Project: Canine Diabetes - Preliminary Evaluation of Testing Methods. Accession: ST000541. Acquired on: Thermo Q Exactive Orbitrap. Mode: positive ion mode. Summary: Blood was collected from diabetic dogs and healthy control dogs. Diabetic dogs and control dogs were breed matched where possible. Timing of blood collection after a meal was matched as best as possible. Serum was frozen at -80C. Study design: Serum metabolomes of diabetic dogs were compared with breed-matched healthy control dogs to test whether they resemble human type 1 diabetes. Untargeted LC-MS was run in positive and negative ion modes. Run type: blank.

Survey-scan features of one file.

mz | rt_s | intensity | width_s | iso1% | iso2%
89.0081 | 719 | 3.8e5 | 3 | - | -
70.0124 | 720 | 3.9e5 | 1 | - | -
73.5316 | 720 | 1.4e5 | 4 | - | -
91.0084 | 720 | 1.6e5 | 33 | - | -
255.1585 | 720 | 1.1e5 | 2 | - | -
235.1299 | 720 | 9.0e4 | 3 | - | -
92.5031 | 720 | 1.2e5 | 4 | - | -
317.2791 | 720 | 9.5e4 | 3 | - | -
172.1691 | 721 | 1.4e5 | 2 | - | -
110.9905 | 721 | 1.2e5 | 2 | - | -
82.0221 | 722 | 4.7e5 | 3 | - | -
83.5168 | 722 | 1.7e5 | 3 | - | -
89.0081 | 722 | 3.1e5 | 1 | - | -
92.5223 | 722 | 2.1e5 | 17 | - | -
73.5316 | 722 | 1.3e5 | 1 | - | -
296.2550 | 723 | 1.6e5 | 2 | 24 | -
89.0081 | 723 | 3.4e5 | 3 | - | -
102.1415 | 723 | 7.1e4 | 3 | - | -
73.5315 | 723 | 1.3e5 | 1 | - | -
82.0191 | 724 | 9.8e4 | 4 | - | -
70.0124 | 724 | 4.2e5 | 4 | - | -
92.5031 | 724 | 1.4e5 | 4 | - | -
110.9907 | 724 | 1.2e5 | 2 | - | -
83.5168 | 724 | 1.6e5 | 2 | - | -
167.1427 | 724 | 9.4e4 | 5 | - | -
185.1531 | 725 | 4.2e5 | 4 | 14 | -
92.0062 | 725 | 6.7e4 | 4 | - | -
82.0221 | 725 | 4.5e5 | 2 | - | -
209.1893 | 725 | 1.5e5 | 5 | - | -
73.5316 | 725 | 1.2e5 | 7 | - | -
197.1894 | 725 | 1.3e5 | 3 | - | -
219.1374 | 726 | 1.2e5 | 3 | - | -
181.0854 | 726 | 1.7e5 | 3 | - | -
83.5168 | 726 | 1.5e5 | 1 | - | -
318.2992 | 726 | 9.3e4 | 2 | - | -
82.0220 | 726 | 4.4e5 | 1 | - | -
70.0124 | 726 | 3.8e5 | 1 | - | -
262.1430 | 727 | 5.5e5 | 2 | 18 | -
95.0438 | 727 | 2.4e5 | 59 | - | -
219.6062 | 727 | 1.7e5 | 2 | 33 | -
89.0081 | 727 | 3.5e5 | 2 | - | -
82.0220 | 727 | 4.3e5 | 1 | - | -
199.0932 | 727 | 1.2e5 | 2 | - | -
241.1783 | 727 | 7.5e4 | 4 | - | -
276.1928 | 727 | 1.6e5 | 2 | - | -
254.2104 | 727 | 1.1e5 | 2 | - | -
293.1732 | 727 | 6.6e4 | 2 | - | -
70.0124 | 727 | 4.0e5 | 3 | - | -
328.2107 | 727 | 1.2e5 | 2 | - | -
89.0081 | 728 | 3.7e5 | 2 | - | -
92.5030 | 728 | 1.3e5 | 1 | - | -
83.5168 | 728 | 1.6e5 | 3 | - | -
132.5414 | 728 | 8.2e4 | 23 | - | -
99.0138 | 729 | 2.1e5 | 19 | - | -
181.1583 | 729 | 7.3e4 | 9 | - | -
216.0957 | 730 | 4.2e5 | 2 | 27 | -
89.0081 | 730 | 3.8e5 | 1 | - | -
83.5168 | 730 | 1.6e5 | 1 | - | -
90.0085 | 730 | 1.1e5 | 24 | - | -
82.0192 | 730 | 9.0e4 | 5 | - | -
186.2212 | 730 | 3.5e5 | 3 | 13 | -
333.1662 | 730 | 2.3e5 | 2 | 19 | -
290.2681 | 730 | 1.8e5 | 3 | 19 | -
77.9985 | 730 | 1.2e5 | 41 | - | -
91.0084 | 731 | 1.6e5 | 9 | - | -
92.5031 | 731 | 1.5e5 | 4 | - | -
82.0221 | 731 | 4.2e5 | 4 | - | -
88.5089 | 731 | 1.2e5 | 11 | - | -
153.1271 | 731 | 2.3e5 | 3 | - | -
83.5167 | 731 | 1.6e5 | 1 | - | -
166.5856 | 731 | 9.4e4 | 3 | - | -
70.0125 | 731 | 3.8e5 | 2 | - | -
209.1531 | 731 | 3.4e5 | 4 | 18 | -
91.0055 | 732 | 7.5e4 | 5 | - | -
88.0756 | 732 | 2.4e5 | 130 | - | -
227.1999 | 732 | 1.9e5 | 3 | - | -
70.9910 | 732 | 9.5e4 | 8 | - | -
70.0124 | 732 | 3.9e5 | 3 | - | -
83.5168 | 732 | 1.5e5 | 2 | - | -
82.0221 | 732 | 4.0e5 | 3 | - | -
102.0636 | 732 | 1.5e5 | 2 | - | -
92.5031 | 732 | 1.4e5 | 2 | - | -
309.1686 | 733 | 1.3e5 | 3 | 14 | -
135.0801 | 733 | 1.1e5 | 7 | - | -
92.5223 | 733 | 2.0e5 | 23 | - | -
73.5316 | 733 | 1.3e5 | 2 | - | -
324.2731 | 733 | 6.8e4 | 2 | - | -
263.2208 | 733 | 6.8e4 | 2 | - | -
285.2032 | 733 | 1.0e5 | 3 | - | -
111.0512 | 733 | 1.5e5 | 6 | - | -
91.0242 | 733 | 1.2e5 | 13 | - | -
83.5168 | 734 | 1.5e5 | 5 | - | -
109.9893 | 734 | 7.1e4 | 8 | - | -
241.1778 | 735 | 9.7e4 | 4 | - | -
89.0081 | 735 | 4.2e5 | 8 | - | -
376.2010 | 735 | 2.4e5 | 4 | 24 | -
373.2938 | 735 | 9.6e4 | 2 | 17 | -
92.5031 | 735 | 1.3e5 | 3 | - | -
92.0065 | 736 | 6.8e4 | 2 | - | -
88.5089 | 736 | 1.4e5 | 4 | - | -
82.0221 | 736 | 4.1e5 | 12 | - | -
70.0125 | 736 | 3.9e5 | 9 | - | -
132.5415 | 736 | 7.7e4 | 8 | - | -
92.5031 | 737 | 1.3e5 | 2 | - | -
295.1896 | 737 | 9.2e4 | 3 | - | -
545.3650 | 737 | 8.7e4 | 5 | 38 | -
540.4096 | 738 | 3.7e5 | 4 | 33 | 7
523.3833 | 738 | 9.7e4 | 5 | - | -
102.0641 | 739 | 9.3e4 | 1 | - | -
83.5168 | 739 | 1.5e5 | 1 | - | -
88.5089 | 739 | 1.4e5 | 4 | - | -
89.0081 | 739 | 4.0e5 | 3 | - | -
92.5031 | 739 | 1.5e5 | 2 | - | -
345.2262 | 739 | 6.8e4 | 2 | - | -
73.5316 | 739 | 1.4e5 | 8 | - | -
235.6424 | 740 | 1.8e5 | 2 | 35 | -
373.2938 | 740 | 1.6e5 | 2 | - | -
391.3043 | 740 | 2.4e5 | 2 | 22 | -
413.2868 | 740 | 1.7e5 | 2 | 37 | -
92.5031 | 740 | 1.3e5 | 2 | - | -
265.1772 | 740 | 7.0e4 | 3 | - | -
277.1771 | 740 | 7.1e4 | 4 | - | -
183.1740 | 740 | 2.5e5 | 6 | - | -
99.0138 | 740 | 2.2e5 | 11 | - | -
70.9910 | 740 | 8.7e4 | 4 | - | -
132.5415 | 740 | 7.6e4 | 14 | - | -
217.1793 | 741 | 9.4e4 | 4 | - | -
111.1164 | 741 | 2.0e5 | 3 | - | -
189.6064 | 741 | 1.9e5 | 2 | - | -
169.0931 | 741 | 1.1e5 | 2 | - | -
111.0543 | 741 | 8.5e4 | 2 | - | -
89.0081 | 741 | 4.5e5 | 2 | - | -
327.0071 | 741 | 3.3e5 | 2 | 11 | 85
331.0011 | 741 | 8.4e4 | 3 | - | -
244.2629 | 742 | 6.7e4 | 2 | - | -
112.0504 | 742 | 6.5e4 | 5 | - | -
92.5031 | 742 | 1.3e5 | 1 | - | -
110.0519 | 743 | 6.6e4 | 5 | - | -
88.5089 | 743 | 1.2e5 | 4 | - | -
102.0650 | 743 | 6.6e4 | 2 | - | -
181.0379 | 744 | 7.3e4 | 2 | - | -
70.0124 | 744 | 3.2e5 | 2 | - | -
149.0230 | 744 | 2.3e5 | 3 | - | -
359.2391 | 744 | 2.6e5 | 2 | 21 | -
163.1325 | 744 | 2.1e5 | 3 | - | -
83.5168 | 744 | 1.5e5 | 4 | - | -
172.0514 | 744 | 1.4e5 | 2 | - | -
192.5648 | 744 | 1.3e5 | 2 | - | -
103.0749 | 744 | 1.1e5 | 3 | - | -
272.2576 | 745 | 2.2e5 | 3 | 19 | -
102.0649 | 745 | 7.5e4 | 1 | - | -
123.5503 | 745 | 7.2e4 | 3 | - | -
92.5031 | 745 | 1.5e5 | 2 | - | -
90.0085 | 746 | 1.5e5 | 12 | - | -
73.5316 | 746 | 1.2e5 | 3 | - | -
92.0065 | 746 | 8.9e4 | 1 | - | -
89.0081 | 746 | 4.6e5 | 5 | - | -
111.0544 | 746 | 8.3e4 | 7 | - | -
82.0221 | 746 | 3.9e5 | 2 | - | -
110.0518 | 746 | 7.0e4 | 3 | - | -
213.1479 | 747 | 2.0e5 | 3 | - | -
288.2889 | 747 | 1.7e5 | 2 | - | -
191.1426 | 747 | 1.5e5 | 2 | - | -
83.5168 | 747 | 1.6e5 | 2 | - | -
195.1374 | 747 | 1.0e5 | 3 | - | -
88.5089 | 747 | 1.3e5 | 6 | - | -
111.0510 | 748 | 1.8e5 | 14 | - | -
92.0062 | 748 | 6.9e4 | 6 | - | -
91.0084 | 748 | 2.1e5 | 15 | - | -
92.5031 | 748 | 1.5e5 | 1 | - | -
73.5316 | 748 | 1.2e5 | 2 | - | -
83.5168 | 748 | 1.5e5 | 2 | - | -
77.9985 | 748 | 1.3e5 | 19 | - | -
110.9909 | 748 | 1.3e5 | 2 | - | -
91.0243 | 749 | 9.1e4 | 19 | - | -
288.2524 | 749 | 6.7e4 | 4 | - | -
92.5031 | 749 | 1.5e5 | 2 | - | -
89.0081 | 749 | 4.6e5 | 5 | - | -
110.9887 | 750 | 1.7e5 | 14 | - | -
82.0221 | 750 | 4.0e5 | 13 | - | -
311.1844 | 750 | 2.1e5 | 3 | 25 | -
91.0084 | 750 | 2.0e5 | 8 | - | -
200.2005 | 750 | 1.3e5 | 5 | - | -
216.0955 | 750 | 9.2e4 | 2 | - | -
70.9910 | 751 | 1.2e5 | 8 | - | -
278.2083 | 751 | 3.7e5 | 14 | - | -
299.2571 | 751 | 8.2e4 | 6 | - | -
235.1320 | 751 | 7.2e4 | 15 | - | -
70.0125 | 751 | 3.2e5 | 5 | - | -
256.2262 | 752 | 4.8e5 | 13 | 18 | -
88.5089 | 752 | 1.2e5 | 2 | - | -
92.0062 | 753 | 8.5e4 | 6 | - | -
279.2116 | 753 | 7.0e4 | 8 | - | -
229.1792 | 753 | 6.7e4 | 6 | - | -
70.0125 | 754 | 3.0e5 | 3 | - | -
111.1165 | 754 | 4.2e5 | 2 | 10 | -
217.1793 | 754 | 3.2e5 | 3 | 14 | -
189.6064 | 754 | 1.6e5 | 2 | - | -
89.0081 | 754 | 5.0e5 | 3 | - | -
193.1220 | 754 | 2.6e5 | 2 | 12 | -
169.0932 | 754 | 1.1e5 | 3 | - | -
88.5089 | 754 | 1.4e5 | 5 | - | -
112.0503 | 755 | 6.7e4 | 11 | - | -
89.0081 | 755 | 4.7e5 | 2 | - | -
310.2580 | 755 | 6.6e4 | 2 | - | -
170.5698 | 756 | 6.5e4 | 2 | - | -
201.5881 | 756 | 9.2e4 | 2 | - | -
82.0192 | 758 | 7.8e4 | 5 | - | -
89.0081 | 758 | 4.8e5 | 2 | - | -
88.5089 | 758 | 1.3e5 | 1 | - | -
598.4516 | 759 | 1.6e5 | 5 | 34 | -
102.0654 | 759 | 9.2e4 | 16 | - | -
83.5168 | 759 | 1.4e5 | 4 | - | -
288.2890 | 759 | 1.2e5 | 2 | 13 | -
92.5031 | 759 | 1.7e5 | 3 | - | -
311.1254 | 759 | 1.1e5 | 3 | - | -
88.5089 | 759 | 1.2e5 | 1 | - | -
89.0081 | 760 | 5.0e5 | 1 | - | -
102.0619 | 760 | 2.0e5 | 4 | - | -
297.1099 | 760 | 7.7e4 | 2 | - | -
290.2082 | 760 | 3.2e5 | 2 | 16 | -
112.0503 | 760 | 7.3e4 | 7 | - | -
268.2263 | 760 | 2.7e5 | 2 | 19 | -
217.1037 | 760 | 2.6e5 | 2 | - | -
70.0125 | 760 | 2.8e5 | 2 | - | -
90.0086 | 761 | 1.3e5 | 10 | - | -
195.1374 | 761 | 6.6e4 | 4 | - | -
299.2572 | 762 | 2.2e5 | 3 | 21 | -
219.1375 | 762 | 1.2e5 | 2 | 29 | -
317.2676 | 762 | 1.2e5 | 2 | - | -
241.1776 | 762 | 1.1e5 | 3 | - | -
281.2465 | 762 | 9.6e4 | 2 | - | -
89.0081 | 762 | 4.9e5 | 3 | - | -
219.1948 | 762 | 2.5e5 | 3 | 14 | -
236.2213 | 762 | 1.8e5 | 2 | - | -
109.9883 | 762 | 7.1e4 | 3 | - | -
83.5168 | 763 | 1.3e5 | 2 | - | -
141.1271 | 763 | 9.3e4 | 19 | - | -
244.2628 | 763 | 6.9e4 | 2 | - | -
92.0062 | 763 | 6.7e4 | 1 | - | -
186.1847 | 763 | 9.8e4 | 3 | - | -
110.0518 | 763 | 7.5e4 | 7 | - | -
89.0081 | 763 | 4.7e5 | 1 | - | -
256.2626 | 763 | 7.8e4 | 3 | - | -
102.0062 | 764 | 1.8e5 | 22 | - | -
274.2731 | 764 | 8.0e4 | 3 | - | -
88.5089 | 764 | 1.4e5 | 2 | - | -
89.0081 | 764 | 4.7e5 | 1 | - | -
241.2154 | 764 | 9.1e4 | 4 | - | -
286.3097 | 764 | 9.2e4 | 2 | - | -
92.5031 | 764 | 1.7e5 | 4 | - | -
83.5168 | 765 | 1.1e5 | 4 | - | -
185.6263 | 765 | 1.1e5 | 54 | - | -
225.1478 | 765 | 1.3e5 | 3 | - | -
390.1350 | 765 | 9.7e4 | 2 | - | -
102.0641 | 765 | 1.1e5 | 3 | - | -
187.5845 | 766 | 1.4e5 | 2 | - | -
433.1623 | 766 | 1.2e5 | 2 | - | -
84.0576 | 766 | 1.0e5 | 92 | - | -
392.1349 | 766 | 9.3e4 | 2 | - | -
216.0847 | 766 | 8.5e4 | 2 | - | -
437.1924 | 766 | 3.7e5 | 2 | 29 | -
197.1531 | 766 | 2.1e5 | 6 | 17 | -
228.6116 | 766 | 1.7e5 | 2 | - | -
432.2370 | 766 | 1.3e5 | 2 | 27 | -
415.2113 | 766 | 1.3e5 | 3 | 34 | -
460.2680 | 766 | 7.2e4 | 3 | - | -
215.5861 | 766 | 6.6e4 | 2 | - | -
89.0081 | 766 | 5.3e5 | 2 | - | -
299.2572 | 766 | 3.8e5 | 2 | 20 | -
228.1236 | 766 | 1.5e5 | 2 | - | -
257.1140 | 766 | 8.2e4 | 2 | - | -
281.2467 | 766 | 3.3e5 | 2 | 20 | -
227.1239 | 766 | 7.9e4 | 2 | - | -
219.1375 | 767 | 2.6e5 | 2 | 25 | -
91.0084 | 767 | 2.2e5 | 11 | - | -
92.5032 | 767 | 1.8e5 | 3 | - | -
219.1739 | 767 | 1.7e5 | 2 | - | -
197.5364 | 768 | 4.4e5 | 2 | 32 | -
528.4091 | 768 | 9.0e4 | 3 | - | -
337.0737 | 768 | 7.4e4 | 2 | - | -
198.5350 | 768 | 7.2e4 | 2 | - | -
89.0081 | 768 | 5.4e5 | 2 | - | -
70.0125 | 768 | 3.0e5 | 7 | - | -
218.0496 | 768 | 2.5e5 | 2 | 27 | -
90.0085 | 768 | 1.4e5 | 16 | - | -
307.1878 | 768 | 7.7e4 | 4 | - | -
131.5521 | 768 | 1.0e5 | 1 | - | -
91.0083 | 769 | 2.0e5 | 1 | - | -
183.1740 | 769 | 1.7e5 | 6 | - | -
92.0060 | 769 | 6.5e4 | 2 | - | -
83.5168 | 769 | 1.5e5 | 2 | - | -
114.5160 | 769 | 9.5e4 | 11 | - | -
181.9956 | 769 | 8.0e4 | 4 | - | -
92.5032 | 770 | 2.3e5 | 5 | - | -
200.2005 | 770 | 6.9e4 | 3 | - | -
214.2524 | 770 | 1.4e5 | 4 | - | -
70.9910 | 770 | 1.3e5 | 19 | - | -
89.0081 | 770 | 5.6e5 | 2 | - | -
112.0503 | 770 | 7.7e4 | 7 | - | -
109.9914 | 770 | 6.5e4 | 3 | - | -
82.0221 | 770 | 3.3e5 | 6 | - | -
70.0125 | 770 | 2.5e5 | 2 | - | -
77.9985 | 770 | 1.5e5 | 21 | - | -
92.0063 | 770 | 7.3e4 | 2 | - | -
227.1999 | 771 | 2.3e5 | 3 | - | -
249.1819 | 771 | 2.2e5 | 2 | - | -
89.0081 | 771 | 5.6e5 | 1 | - | -
88.5089 | 771 | 1.4e5 | 9 | - | -
131.5520 | 771 | 1.3e5 | 2 | - | -
92.0063 | 771 | 8.5e4 | 2 | - | -
227.1635 | 772 | 1.3e5 | 3 | - | -
338.2889 | 772 | 8.6e4 | 2 | - | -
258.2785 | 772 | 1.2e5 | 2 | - | -
114.5181 | 772 | 6.6e4 | 2 | - | -
227.1272 | 772 | 9.7e4 | 2 | - | -
572.4347 | 772 | 8.1e4 | 5 | - | -
83.5168 | 773 | 1.0e5 | 4 | - | -
223.1687 | 773 | 8.6e4 | 29 | - | -
89.0081 | 773 | 5.6e5 | 2 | - | -
70.0125 | 773 | 2.5e5 | 1 | - | -
121.0232 | 773 | 6.8e4 | 4 | - | -
251.1634 | 773 | 2.9e5 | 2 | - | -
88.5088 | 773 | 1.7e5 | 1 | - | -
299.2184 | 774 | 2.8e5 | 2 | 21 | -
102.0623 | 774 | 1.6e5 | 4 | - | -
110.0520 | 774 | 7.4e4 | 9 | - | -
277.2365 | 774 | 1.9e5 | 2 | 21 | -
294.2631 | 774 | 2.6e5 | 2 | 17 | -
167.1064 | 774 | 1.2e5 | 6 | - | -
89.0081 | 774 | 5.7e5 | 2 | - | -
401.2864 | 775 | 1.1e5 | 3 | - | -
110.0498 | 775 | 9.1e4 | 83 | - | -
92.0062 | 775 | 8.5e4 | 2 | - | -
82.0221 | 775 | 3.0e5 | 11 | - | -
286.3096 | 775 | 6.9e4 | 2 | - | -
528.4094 | 775 | 1.7e5 | 5 | 27 | -
89.0081 | 775 | 5.6e5 | 1 | - | -
91.0084 | 775 | 2.7e5 | 10 | - | -
88.5089 | 775 | 1.6e5 | 3 | - | -
92.0062 | 776 | 9.0e4 | 2 | - | -
230.2471 | 776 | 7.3e4 | 4 | - | -
265.1790 | 776 | 1.5e5 | 2 | - | -
111.1426 | 776 | 6.5e4 | 4 | - | -
227.1235 | 777 | 3.0e5 | 2 | 38 | -
229.1212 | 777 | 2.7e5 | 3 | 30 | -
226.6250 | 777 | 1.2e5 | 2 | - | -
233.2104 | 777 | 3.2e5 | 2 | 16 | -
339.2496 | 777 | 2.4e5 | 2 | 24 | -
263.2360 | 777 | 1.3e5 | 2 | - | -
414.2137 | 777 | 9.2e4 | 2 | - | -
107.0701 | 777 | 9.1e4 | 4 | - | -
250.2368 | 777 | 8.1e4 | 2 | - | -
248.6370 | 777 | 6.9e4 | 2 | - | -
185.1531 | 777 | 3.7e5 | 7 | - | -
198.6238 | 777 | 9.3e4 | 2 | - | -
89.0081 | 777 | 5.4e5 | 2 | - | -
167.1428 | 777 | 9.8e4 | 9 | - | -
484.3835 | 778 | 2.4e5 | 9 | 32 | -
92.0060 | 778 | 6.8e4 | 2 | - | -
111.0543 | 779 | 9.6e4 | 5 | - | -
215.1635 | 779 | 8.1e4 | 4 | - | -
233.1894 | 779 | 5.0e5 | 2 | 17 | -
109.9890 | 779 | 9.0e4 | 22 | - | -
89.0081 | 780 | 5.8e5 | 1 | - | -
97.5144 | 780 | 2.9e5 | 51 | - | -
445.3124 | 780 | 1.0e5 | 5 | 18 | -
70.0124 | 780 | 2.7e5 | 9 | - | -
92.5031 | 780 | 2.3e5 | 7 | - | -
440.3574 | 780 | 3.7e5 | 5 | 26 | -
172.9902 | 781 | 7.7e4 | 5 | - | -
90.0085 | 782 | 1.5e5 | 7 | - | -
259.1896 | 782 | 5.5e5 | 2 | 15 | -
77.9985 | 782 | 1.3e5 | 53 | - | -
194.0043 | 782 | 7.5e4 | 5 | - | -
190.0982 | 782 | 8.7e4 | 3 | - | -
92.0063 | 782 | 8.5e4 | 4 | - | -
109.9898 | 782 | 8.5e4 | 19 | - | -
379.3040 | 783 | 9.5e4 | 6 | - | -
396.3309 | 783 | 4.5e5 | 9 | 24 | -
197.1894 | 783 | 2.4e5 | 10 | 16 | -
178.9903 | 784 | 9.1e4 | 83 | - | -
111.0546 | 784 | 6.5e4 | 3 | - | -
401.2863 | 784 | 2.6e5 | 5 | 23 | -
111.0509 | 784 | 2.3e5 | 43 | - | -
88.5089 | 784 | 1.8e5 | 9 | - | -
123.0450 | 784 | 9.8e4 | 3 | - | -
196.0165 | 784 | 8.1e4 | 5 | - | -
193.5035 | 784 | 2.4e5 | 69 | - | -
213.9823 | 784 | 9.5e4 | 108 | - | -
207.5009 | 784 | 1.3e5 | 6 | 27 | -
92.0063 | 785 | 9.4e4 | 2 | - | -
70.0124 | 785 | 2.2e5 | 3 | - | -
91.0084 | 786 | 2.7e5 | 6 | - | -
99.0138 | 786 | 2.5e5 | 41 | - | -
528.4097 | 786 | 8.8e4 | 3 | - | -
297.2416 | 786 | 7.1e4 | 3 | - | -
70.9910 | 786 | 1.4e5 | 3 | - | -
315.2521 | 786 | 6.9e4 | 2 | - | -
82.0221 | 786 | 2.6e5 | 2 | - | -
